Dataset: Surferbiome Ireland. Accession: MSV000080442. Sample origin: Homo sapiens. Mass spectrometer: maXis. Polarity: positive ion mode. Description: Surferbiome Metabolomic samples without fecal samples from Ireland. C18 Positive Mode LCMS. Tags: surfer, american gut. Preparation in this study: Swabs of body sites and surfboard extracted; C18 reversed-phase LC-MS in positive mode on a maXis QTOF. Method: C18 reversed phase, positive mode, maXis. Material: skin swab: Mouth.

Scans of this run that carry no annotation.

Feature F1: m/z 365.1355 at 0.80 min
- ++++ (over 60%): 365.1379
- ++ (5 to 25%): 91.0590, 95.0686, 159.0607, 167.0740, 170.0535, 183.1015, 183.1197, 184.0966, 185.0788, 187.0972, 203.0755, 207.0630, 213.1279, 214.1215, 233.0790, 263.1128, 271.0260, 329.1778, 331.0016, 332.9574, 349.1379

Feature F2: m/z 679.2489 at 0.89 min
- ++++ (over 60%): 337.1046, 365.1354
- ++ (5 to 25%): 336.0004, 337.1528, 338.1075, 366.1418
- + (up to 5%): 145.1218, 149.1630, 243.1115, 293.3272, 297.1551, 313.2352, 333.0410, 339.1130, 339.1467, 344.1565, 362.0547, 367.1399, 475.2454, 501.1521, 572.5096, 609.0511

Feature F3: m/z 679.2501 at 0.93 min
- ++++ (over 60%): 337.1039, 365.1361
- +++ (25 to 60%): 366.1396
- ++ (5 to 25%): 241.0728, 338.1090, 494.1726, 559.0772
- + (up to 5%): 163.0709, 164.0828, 177.1115, 184.1076, 223.9323, 266.9836, 317.3700, 332.1892, 335.1958, 339.1129, 351.0947, 377.1068, 461.9967, 468.1181, 513.1628

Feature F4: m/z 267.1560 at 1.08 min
- ++++ (over 60%): 267.1570
- +++ (25 to 60%): 125.0627, 207.0678
- ++ (5 to 25%): 111.0829, 121.0999, 125.0916, 132.1039, 133.1039, 171.0349, 190.7997, 193.0302, 207.1032, 208.0698, 226.0253, 228.0620, 231.0859, 233.0148, 233.1635, 234.0598, 249.0478, 249.0550, 249.1505

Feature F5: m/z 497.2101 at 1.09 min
- ++++ (over 60%): 337.1052
- +++ (25 to 60%): 338.1094
- ++ (5 to 25%): 127.0858, 133.0445, 153.0531, 167.0831, 167.9862, 179.0345, 185.0791, 197.0808, 198.2292, 217.1223, 221.0620, 261.1119, 301.1097, 311.1096, 311.1468, 333.1534, 347.1389, 365.0945, 365.1353, 435.0771

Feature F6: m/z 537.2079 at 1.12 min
- ++++ (over 60%): 337.1021
- ++ (5 to 25%): 75.9919, 166.0825, 185.0473, 186.0763, 197.0778, 199.0585, 225.1099, 226.1119, 267.1555, 317.0865, 327.0175, 337.0287, 337.1696, 338.1104, 341.0952, 354.1591, 359.1255, 365.1356, 372.1549, 375.0673, 402.2043

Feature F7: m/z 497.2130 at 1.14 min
- ++++ (over 60%): 337.1042
- ++ (5 to 25%): 105.0330, 155.0811, 156.0728, 157.0877, 177.0556, 185.0825, 203.1287, 205.0427, 244.1438, 245.0578, 263.0933, 267.0708, 271.0651, 275.0857, 278.1107, 298.0748, 337.0174, 338.1027, 339.1098, 365.1359, 477.1666

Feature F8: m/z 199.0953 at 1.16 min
- ++++ (over 60%): 199.0968
- +++ (25 to 60%): 95.0473, 158.9544, 165.0909, 176.0125, 178.0746, 179.0816, 186.1196
- ++ (5 to 25%): 99.0470, 112.1076, 118.0869, 125.0227, 135.1206, 141.0960, 158.9719, 159.0872, 163.0759, 177.9774, 180.1266, 182.0901, 183.1026, 190.0781

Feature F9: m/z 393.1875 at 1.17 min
- ++++ (over 60%): 233.0761
- +++ (25 to 60%): 223.0970, 377.3188
- ++ (5 to 25%): 133.0834, 133.1109, 134.0989, 136.0720, 152.1273, 157.0778, 179.0664, 183.1055, 191.0138, 195.1320, 225.1195, 232.9449, 233.1190, 234.0839, 235.0643, 236.1353, 262.1303, 292.0756, 374.2208

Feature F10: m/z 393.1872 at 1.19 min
- ++++ (over 60%): 233.0780
- ++ (5 to 25%): 88.0382, 101.0942, 121.0300, 158.1561, 162.1483, 163.0735, 181.0457, 181.0848, 188.9673, 195.1184, 209.0704, 213.0714, 235.0599, 235.1008, 249.1423, 264.0394, 376.2042, 377.1301, 377.3347, 391.0569, 391.1434

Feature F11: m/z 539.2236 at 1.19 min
- ++++ (over 60%): 337.1073
- +++ (25 to 60%): 225.1102
- ++ (5 to 25%): 90.9416, 149.0552, 166.8084, 179.0746, 187.0050, 201.0578, 223.0939, 268.1379, 293.0280, 298.2092, 315.1254, 325.2266, 335.1778, 338.1100, 355.0540, 358.9865, 366.1342, 458.1382, 459.2068, 521.2460

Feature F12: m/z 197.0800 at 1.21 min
- ++++ (over 60%): 181.0863, 197.0786
- +++ (25 to 60%): 83.0489, 90.0697, 95.0483, 95.0629, 111.0933, 123.0435, 125.0582, 135.0791, 137.0546, 141.1338, 147.0535, 151.0749, 153.1047, 155.9811, 161.0666, 179.0345, 180.0626, 181.1205, 184.1021, 190.9562

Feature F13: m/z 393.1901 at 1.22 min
- ++++ (over 60%): 183.1019, 233.0782
- +++ (25 to 60%): 149.0222, 167.0625
- ++ (5 to 25%): 77.0387, 123.0766, 156.9110, 160.1521, 168.0628, 181.0910, 193.0992, 213.1069, 231.1070, 234.0766, 234.1239, 236.1842, 241.0541, 259.1203, 286.2953, 309.1898, 376.1961, 393.1900

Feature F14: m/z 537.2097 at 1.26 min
- ++++ (over 60%): 225.1096, 337.1055
- +++ (25 to 60%): 338.1062
- ++ (5 to 25%): 125.0983, 149.0563, 161.0566, 170.0537, 180.8665, 223.0496, 223.0893, 233.0755, 246.1111, 299.1538, 309.1305, 321.1704, 334.1957, 337.1748, 339.1085, 341.1321, 363.1071, 393.0995, 477.0761

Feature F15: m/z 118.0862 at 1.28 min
- ++++ (over 60%): 118.0888
- +++ (25 to 60%): 76.0127, 91.0534, 99.9541

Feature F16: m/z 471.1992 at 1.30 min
- ++++ (over 60%): 261.1113, 337.1052
- +++ (25 to 60%): 85.0645, 86.1090, 105.0331, 134.0483, 142.9485, 145.0524, 158.1209, 171.0582, 173.1837, 179.1009, 185.0851, 255.1327, 265.0834, 265.1417, 295.0387, 312.2697, 338.1024, 347.1092, 356.0844, 429.1969

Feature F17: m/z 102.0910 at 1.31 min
- ++++ (over 60%): 102.0896
- +++ (25 to 60%): 79.0140, 84.9582, 88.0195, 91.0287, 97.0265
- ++ (5 to 25%): 97.0481, 97.0990

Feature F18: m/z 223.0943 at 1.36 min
- ++++ (over 60%): 223.0958
- +++ (25 to 60%): 207.1014
- ++ (5 to 25%): 85.9598, 90.0566, 93.0714, 102.0136, 102.0578, 105.0352, 126.9864, 137.0594, 143.1031, 151.0384, 153.0876, 163.0786, 167.1089, 170.0900, 179.1437, 182.1225, 184.0699, 187.0974, 197.0752, 202.1246

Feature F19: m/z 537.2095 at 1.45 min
- ++++ (over 60%): 337.1046
- ++ (5 to 25%): 183.1001, 215.0653, 223.1388, 225.1126, 234.9945, 280.0671, 299.1539, 334.0905, 337.1713, 338.1158, 339.0997, 339.2514, 363.0239, 365.1317, 365.1649, 374.1443, 430.1450, 447.1931, 488.2384, 499.1165, 534.2144

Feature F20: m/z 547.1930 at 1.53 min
- ++++ (over 60%): 337.1039
- +++ (25 to 60%): 338.1097
- ++ (5 to 25%): 233.0794, 526.9905
- + (up to 5%): 105.0372, 160.9884, 185.0811, 197.0862, 202.1046, 206.9715, 236.1414, 237.2760, 273.1277, 273.9859, 331.9499, 339.1000, 341.1465, 355.1098, 365.1361, 366.1396, 375.2135, 449.0230

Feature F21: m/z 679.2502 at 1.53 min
- ++++ (over 60%): 337.1048, 365.1380
- ++ (5 to 25%): 158.9218, 316.1244, 338.1085, 360.0678, 360.1432, 366.1388, 492.1812
- + (up to 5%): 216.0632, 244.0974, 279.1893, 297.1285, 315.1250, 351.0720, 369.1125, 437.7263, 445.2233, 520.1158, 551.3157, 579.1589, 662.7752

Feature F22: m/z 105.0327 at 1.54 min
- ++++ (over 60%): 105.0322
- ++ (5 to 25%): 95.0493, 103.0542

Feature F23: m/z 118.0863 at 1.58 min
- ++++ (over 60%): 118.0850
- +++ (25 to 60%): 99.0440

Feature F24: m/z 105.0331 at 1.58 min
- ++++ (over 60%): 105.0322
- + (up to 5%): 78.4655

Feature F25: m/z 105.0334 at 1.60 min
- ++++ (over 60%): 105.0328
- ++ (5 to 25%): 78.7440

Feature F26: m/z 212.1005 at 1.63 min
- ++++ (over 60%): 149.0596
- +++ (25 to 60%): 105.0330
- ++ (5 to 25%): 91.0515, 99.0452, 101.0581, 104.8743, 106.0358, 110.0315, 123.0435, 150.0617, 163.0378, 165.0900, 169.0933, 193.1158, 195.1018, 195.1225, 212.0985
- + (up to 5%): 111.0850, 139.0727, 149.0928, 153.0900, 191.0661

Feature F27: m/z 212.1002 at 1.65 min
- ++++ (over 60%): 149.0595
- +++ (25 to 60%): 105.0340
- ++ (5 to 25%): 99.0420, 106.0364, 106.0542, 116.0587, 149.0836, 150.0619, 151.1165, 178.0836, 195.0960
- + (up to 5%): 75.9850, 112.9870, 121.0999, 123.0722, 140.0462, 155.0639, 169.1269, 172.9980, 177.0479, 179.0717, 204.0678

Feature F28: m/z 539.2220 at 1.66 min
- ++++ (over 60%): 337.1021
- +++ (25 to 60%): 225.1084, 338.1087
- ++ (5 to 25%): 149.0630, 183.1029, 185.0761, 207.1690, 221.1152, 223.0896, 224.0963, 228.1310, 231.0285, 247.0881, 259.0435, 271.0523, 283.0823, 299.1571, 337.1664, 337.1894, 353.1573, 365.1273, 435.1537

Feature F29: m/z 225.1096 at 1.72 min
- ++++ (over 60%): 207.1349, 225.1095
- +++ (25 to 60%): 105.0698, 107.0864, 111.0787, 123.0788, 131.0868, 133.0995, 141.0559, 141.0984, 146.1077, 147.0463, 149.1096, 159.9683, 167.0728, 173.1393, 181.0884, 181.1178, 182.0822, 182.9939, 208.1387, 212.9830

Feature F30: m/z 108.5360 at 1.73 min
- ++++ (over 60%): 77.9978, 87.0061

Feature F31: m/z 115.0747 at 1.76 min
- ++++ (over 60%): 115.0767
- +++ (25 to 60%): 79.0529, 97.0656, 99.0597, 110.1378
- ++ (5 to 25%): 112.8602

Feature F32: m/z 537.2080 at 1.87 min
- ++++ (over 60%): 337.1052
- ++ (5 to 25%): 185.1149, 203.0977, 225.1102, 337.1532, 338.1101, 340.1047, 355.0986
- + (up to 5%): 167.1165, 175.1065, 180.0849, 248.0482, 252.1317, 266.1428, 304.1423, 311.1432, 338.2779, 341.1613, 405.0877, 523.1805, 533.1302, 535.2896

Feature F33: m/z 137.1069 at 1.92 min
- ++++ (over 60%): 137.1067
- ++ (5 to 25%): 79.0583, 81.0663, 82.9873, 95.0474, 109.0676, 118.0373, 118.0663, 120.0434, 121.0255, 121.0846
- + (up to 5%): 120.9468

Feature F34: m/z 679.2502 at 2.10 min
- ++++ (over 60%): 365.1366
- +++ (25 to 60%): 337.1054, 366.1413
- ++ (5 to 25%): 338.1066, 367.2274, 445.1903, 467.1858, 504.2367
- + (up to 5%): 163.0837, 210.0862, 237.0987, 243.0925, 271.0918, 272.0811, 297.1426, 336.1246, 339.1481, 362.2253, 367.1792, 445.2322, 543.1370, 664.5376

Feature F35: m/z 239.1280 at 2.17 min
- ++++ (over 60%): 163.0751, 239.1257
- +++ (25 to 60%): 95.0513, 99.0440, 105.0366, 107.8861, 111.0828, 116.0674, 117.0938, 121.1021, 136.0489, 149.1048, 153.0310, 153.0896, 162.1356, 193.0842, 213.0266, 220.1292, 222.1511, 223.0556, 236.0560, 237.0435

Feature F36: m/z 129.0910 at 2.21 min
- ++++ (over 60%): 111.0802
- +++ (25 to 60%): 83.0838, 129.0892
- ++ (5 to 25%): 82.9909, 100.0734, 112.0740, 126.0383

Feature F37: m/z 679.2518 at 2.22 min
- ++++ (over 60%): 365.1365
- +++ (25 to 60%): 337.1017
- ++ (5 to 25%): 132.1061, 133.0705, 177.0611, 181.0563, 185.0847, 197.0751, 225.0998, 237.1139, 253.8707, 325.1633, 326.0837, 331.1157, 332.1611, 338.1080, 353.1162, 361.0721, 365.2085, 366.1378, 399.1367
- + (up to 5%): 116.0716

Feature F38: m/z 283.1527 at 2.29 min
- ++++ (over 60%): 283.1508
- ++ (5 to 25%): 89.0631, 108.0863, 121.1041, 129.0508, 133.0833, 134.0873, 152.0586, 157.1190, 161.0959, 162.0240, 167.1048, 170.1209, 170.1624, 185.1175, 204.1130, 236.1656, 237.1000, 241.0169, 243.0580, 267.1459, 277.0436

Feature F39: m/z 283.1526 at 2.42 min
- ++++ (over 60%): 283.1525
- +++ (25 to 60%): 265.1437
- ++ (5 to 25%): 123.0833, 125.0939, 129.0939, 145.0596, 155.1085, 161.0541, 171.0739, 196.0718, 197.1644, 205.1212, 209.1145, 217.1692, 239.1384, 247.1288, 249.0574, 251.0838, 257.0798, 262.0860, 263.0905, 267.1609

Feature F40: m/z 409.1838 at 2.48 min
- ++++ (over 60%): 409.1856
- +++ (25 to 60%): 407.1920
- ++ (5 to 25%): 115.1142, 131.1164, 162.0496, 179.0479, 184.0753, 191.1816, 194.1366, 205.1968, 209.0754, 229.1535, 233.0623, 239.1385, 251.1312, 278.1605, 286.1140, 312.1576, 347.7987, 348.1547, 350.1505, 365.1783

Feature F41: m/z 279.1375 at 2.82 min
- ++++ (over 60%): 123.0812, 243.1595, 279.1357
- +++ (25 to 60%): 83.8661, 105.0724, 120.0370, 125.0940, 126.1054, 132.0528, 151.0751, 153.0915, 155.0962, 193.1164, 197.0781, 203.0767, 207.1434, 211.0747, 239.0679, 257.1022, 263.1616, 267.0941, 269.1252

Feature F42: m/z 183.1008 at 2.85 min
- ++++ (over 60%): 183.0992
- +++ (25 to 60%): 95.0849, 109.1015, 123.0781, 155.1086, 165.0909, 173.0688
- ++ (5 to 25%): 90.9473, 93.0666, 119.0784, 125.0573, 125.0939, 137.0640, 137.0913, 151.0530, 154.9254, 159.9668, 160.0567, 163.0506, 165.0555, 165.1213, 181.0778

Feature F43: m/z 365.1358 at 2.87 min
- ++++ (over 60%): 365.1338
- ++ (5 to 25%): 85.0645, 99.0459, 110.0669, 137.0615, 167.0687, 179.1062, 183.0463, 205.1217, 208.1399, 250.1878, 253.1015, 267.0872, 307.1294, 311.1932, 317.1395, 324.1337, 331.1571, 331.1837, 345.1364, 347.1768, 363.1725

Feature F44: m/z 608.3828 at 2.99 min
- ++++ (over 60%): 267.1562
- +++ (25 to 60%): 268.1589, 608.3851
- ++ (5 to 25%): 133.0849, 177.1116, 178.1126, 292.1129, 293.1398, 295.1480, 321.1602, 322.1326, 337.1081, 351.1762, 363.1380, 365.1373, 365.1926, 366.1370, 367.1722, 367.1806, 367.1986, 591.3585, 592.3553

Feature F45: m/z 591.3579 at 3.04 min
- ++++ (over 60%): 133.0818, 207.1004, 307.1526, 325.1994, 591.3538, 591.3604
- +++ (25 to 60%): 149.0943, 181.1206, 193.1292, 221.1354, 227.1589, 267.1549, 275.1241, 305.1347, 309.1660, 309.2161, 319.1230, 319.1822, 351.1850, 374.1827, 380.7248, 485.6810

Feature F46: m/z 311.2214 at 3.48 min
- ++++ (over 60%): 99.0449, 275.1636, 293.2110, 309.1650
- +++ (25 to 60%): 109.1014, 119.0855, 125.0574, 127.0748, 153.0904, 159.1132, 167.1462, 171.1181, 185.0608, 185.1228, 193.1614, 209.1161, 215.1029, 256.1561, 275.2035, 293.1720, 294.2102, 295.1941

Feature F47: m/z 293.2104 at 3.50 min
- ++++ (over 60%): 99.0450, 123.0797, 194.1660, 257.1904, 275.1985, 277.1836
- +++ (25 to 60%): 95.0844, 105.0718, 111.0801, 123.1141, 125.0633, 127.0756, 165.1276, 167.1457, 173.0907, 177.1589, 179.0690, 183.1041, 188.1237, 191.1100, 197.1326, 239.1813

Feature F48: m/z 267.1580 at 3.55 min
- ++++ (over 60%): 267.1562
- +++ (25 to 60%): 231.1348
- ++ (5 to 25%): 99.0424, 111.0828, 124.0710, 137.1329, 139.1125, 149.0577, 151.0773, 157.0878, 167.1052, 175.8754, 185.1163, 201.0885, 204.0904, 204.1643, 211.0950, 219.0097, 220.0110, 247.1255, 251.1793, 265.1371

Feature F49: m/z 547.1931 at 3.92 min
- ++++ (over 60%): 337.1048
- ++ (5 to 25%): 133.0881, 137.0640, 152.0538, 163.0836, 177.1102, 185.1366, 191.1041, 195.1015, 233.0798, 234.0818, 267.1524, 307.1845, 335.1447, 335.1865, 336.1853, 338.1091, 339.1183, 349.9595, 475.3148, 493.3112, 531.2944

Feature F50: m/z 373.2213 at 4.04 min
- ++++ (over 60%): 149.0593, 273.1826, 355.2106, 357.2316, 373.2169
- +++ (25 to 60%): 95.0474, 99.0429, 109.0628, 109.0973, 121.0643, 137.0943, 143.0698, 210.1236, 215.1323, 253.1618, 312.1822, 337.2010, 340.2186, 353.2363, 355.1763, 357.1906, 371.2660

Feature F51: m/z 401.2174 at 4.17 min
- ++++ (over 60%): 401.2173
- +++ (25 to 60%): 97.1027, 123.0814, 125.0980, 161.0970, 163.0760, 167.1100, 185.1123, 227.1291, 365.2336, 367.2051, 381.2252, 383.2157, 384.2377
- ++ (5 to 25%): 85.0646, 133.0835, 137.0687, 175.0934, 213.1137, 253.0859, 261.0599, 293.2080

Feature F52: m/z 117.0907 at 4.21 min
- ++++ (over 60%): 117.0899
- +++ (25 to 60%): 116.0716, 116.1102, 117.0739, 117.1061

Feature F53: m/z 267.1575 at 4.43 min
- ++++ (over 60%): 267.1587
- ++ (5 to 25%): 81.0716, 85.1048, 111.0828, 111.1142, 112.0802, 137.1011, 151.0735, 155.1083, 166.1259, 173.0920, 174.1082, 181.0829, 194.1114, 196.1412, 209.1118, 223.1652, 230.1167, 231.1401, 249.1482, 249.1826, 254.0859

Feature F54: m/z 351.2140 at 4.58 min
- ++++ (over 60%): 349.1997, 351.2146
- +++ (25 to 60%): 125.0945, 203.1376, 213.1235, 233.1484, 332.1830, 332.2146, 335.1946
- ++ (5 to 25%): 97.0658, 107.0876, 138.0876, 156.1079, 173.1498, 180.1028, 183.1729, 184.0726, 215.0303, 217.1195, 287.1977, 289.2225, 333.3130

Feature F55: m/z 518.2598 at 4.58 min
- ++++ (over 60%): 143.1031, 201.1276, 261.1093, 261.1467, 307.1544, 441.2087, 515.2988
- +++ (25 to 60%): 95.0513, 99.0446, 111.0808, 123.0789, 131.0914, 209.1221, 219.1388, 227.1275, 301.2100, 309.1683, 322.1723, 442.2113, 481.2849, 499.2984, 501.2686

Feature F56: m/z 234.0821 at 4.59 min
- ++++ (over 60%): 234.0820
- ++ (5 to 25%): 82.0844, 91.0554, 105.0352, 113.0589, 131.1711, 146.9693, 148.0896, 179.0027, 181.1179, 189.1231, 190.9728, 191.1376, 210.1093, 217.0463, 217.1869, 218.1077, 223.1952, 231.0256
- + (up to 5%): 192.9502

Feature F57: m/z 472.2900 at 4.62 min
- ++++ (over 60%): 261.1104, 472.2904
- +++ (25 to 60%): 210.1492, 233.0784
- ++ (5 to 25%): 93.0713, 114.0523, 125.0944, 189.1123, 213.1134, 227.1222, 234.0801, 245.1455, 262.1128, 302.1930, 421.2950, 435.2825, 437.2525, 439.2292, 439.2708, 469.1425, 470.1503, 470.3214

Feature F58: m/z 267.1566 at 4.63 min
- ++++ (over 60%): 267.1555
- +++ (25 to 60%): 111.0829, 128.0593, 149.0077, 163.1089, 172.1963, 248.1494, 251.1974
- ++ (5 to 25%): 93.0713, 99.0875, 101.0501, 115.0779, 136.0813, 161.1297, 163.1508, 181.0857, 207.0917, 217.1604, 232.1235, 249.1213, 249.1473, 250.1848

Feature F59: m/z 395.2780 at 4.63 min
- ++++ (over 60%): 145.0979, 151.1127, 379.2433, 393.2268
- +++ (25 to 60%): 101.0781, 110.1275, 122.9245, 123.0413, 127.1104, 136.1022, 137.0593, 139.0375, 147.1166, 149.0562, 151.8945, 163.0759, 179.1047, 295.2268, 341.2348, 361.2465, 379.2135, 395.2827

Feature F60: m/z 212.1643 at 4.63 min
- ++++ (over 60%): 149.0598
- +++ (25 to 60%): 105.0334
- ++ (5 to 25%): 98.0605, 150.0621, 195.1404, 212.1677
- + (up to 5%): 99.0439, 106.0367, 193.1586, 194.1537
